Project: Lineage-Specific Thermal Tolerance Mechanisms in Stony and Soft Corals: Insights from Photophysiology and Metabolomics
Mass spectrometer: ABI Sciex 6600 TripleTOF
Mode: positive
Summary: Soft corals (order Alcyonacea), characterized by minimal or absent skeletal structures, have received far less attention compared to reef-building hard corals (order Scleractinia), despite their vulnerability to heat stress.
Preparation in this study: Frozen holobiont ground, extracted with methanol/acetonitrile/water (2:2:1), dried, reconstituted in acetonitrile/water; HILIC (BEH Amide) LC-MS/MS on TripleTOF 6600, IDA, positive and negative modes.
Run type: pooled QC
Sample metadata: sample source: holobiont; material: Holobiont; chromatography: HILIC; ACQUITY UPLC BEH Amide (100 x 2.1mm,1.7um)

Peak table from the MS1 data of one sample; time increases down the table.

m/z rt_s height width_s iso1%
765.282 43 4.4e6 12 -
310.238 43 3.9e6 16 -
412.249 43 3.0e6 7 -
73.919 43 3.0e6 9 -
804.329 43 6.8e6 13 47
922.357 43 5.6e6 11 -
703.222 43 4.7e6 14 -
649.272 43 4.1e6 10 -
402.394 43 3.5e6 5 -
347.335 43 3.1e6 9 -
634.322 43 2.8e6 8 -
494.213 43 2.0e6 5 -
193.024 44 1.2e7 5 -
737.288 44 8.7e6 7 40
791.318 44 4.7e6 11 -
447.197 44 3.1e6 12 -
425.175 44 2.6e6 7 -
848.319 44 2.2e6 6 -
676.234 44 2.1e6 9 -
113.071 44 2.1e6 3 -
680.229 44 2.0e6 11 -
385.161 45 9.5e6 9 -
145.061 45 4.6e6 3 -
785.299 45 3.7e6 7 -
766.287 45 2.7e6 7 -
600.469 45 2.4e6 3 -
923.360 45 3.2e6 11 -
558.437 45 2.9e6 3 -
257.077 46 8.9e6 4 -
433.182 46 5.5e6 9 -
709.257 46 3.5e6 8 -
300.290 46 3.5e6 6 -
225.051 46 2.6e6 5 -
346.332 47 1.4e7 9 -
608.257 47 6.5e6 5 -
294.243 47 5.1e6 52 -
607.225 47 1.9e6 3 -
119.086 47 1.8e6 7 -
346.274 47 8.3e6 4 -
394.161 47 5.4e6 5 -
405.150 47 4.8e6 4 -
644.495 47 2.9e6 3 -
517.195 47 2.7e6 9 -
267.211 47 2.5e6 5 -
201.164 47 2.1e6 8 -
386.399 47 2.0e6 3 -
582.230 47 2.0e6 7 -
694.242 48 3.3e6 13 -
717.237 48 3.0e6 15 -
819.501 48 2.8e6 5 -
817.486 49 3.6e6 5 -
814.546 49 1.5e7 5 51
359.258 49 1.3e7 4 27
538.375 49 5.0e6 4 -
494.384 49 4.2e6 5 -
161.133 49 2.6e6 7 -
173.133 49 2.4e6 3 -
105.070 49 2.1e6 10 -
708.259 49 1.8e6 4 -
577.217 49 1.6e6 3 -
611.467 50 1.1e7 4 44
337.274 50 8.3e6 5 -
791.471 50 7.9e6 5 58
399.121 50 6.8e6 4 -
257.190 50 6.7e6 4 -
793.485 50 5.6e6 4 -
353.269 50 5.3e6 3 -
259.206 50 4.9e6 4 -
589.426 50 4.5e6 3 43
660.490 50 4.5e6 3 -
241.195 50 4.3e6 4 -
613.482 50 3.6e6 3 -
239.179 50 3.5e6 5 -
328.150 50 3.1e6 5 -
591.441 50 3.1e6 3 -
287.124 50 2.0e6 3 -
313.274 51 6.1e6 4 -
319.227 51 3.7e6 7 -
311.258 51 3.5e6 3 -
612.205 51 2.3e6 16 -
305.211 51 8.9e6 3 -
584.209 51 4.2e6 11 -
160.097 51 4.1e6 9 -
166.134 51 3.4e6 6 -
214.071 51 2.5e6 12 -
277.216 51 1.9e6 5 -
431.167 51 1.7e6 4 -
704.515 52 4.2e6 3 -
357.129 52 3.7e6 10 -
239.103 52 3.5e6 4 -
751.267 52 3.4e6 7 -
375.290 52 2.6e6 6 -
193.061 52 2.4e6 4 -
453.198 52 2.0e6 11 -
363.228 52 2.0e6 5 -
212.093 52 1.4e6 10 -
333.166 53 6.2e6 4 -
776.573 53 3.6e6 3 -
133.076 53 2.3e6 85 -
372.177 53 2.0e6 7 -
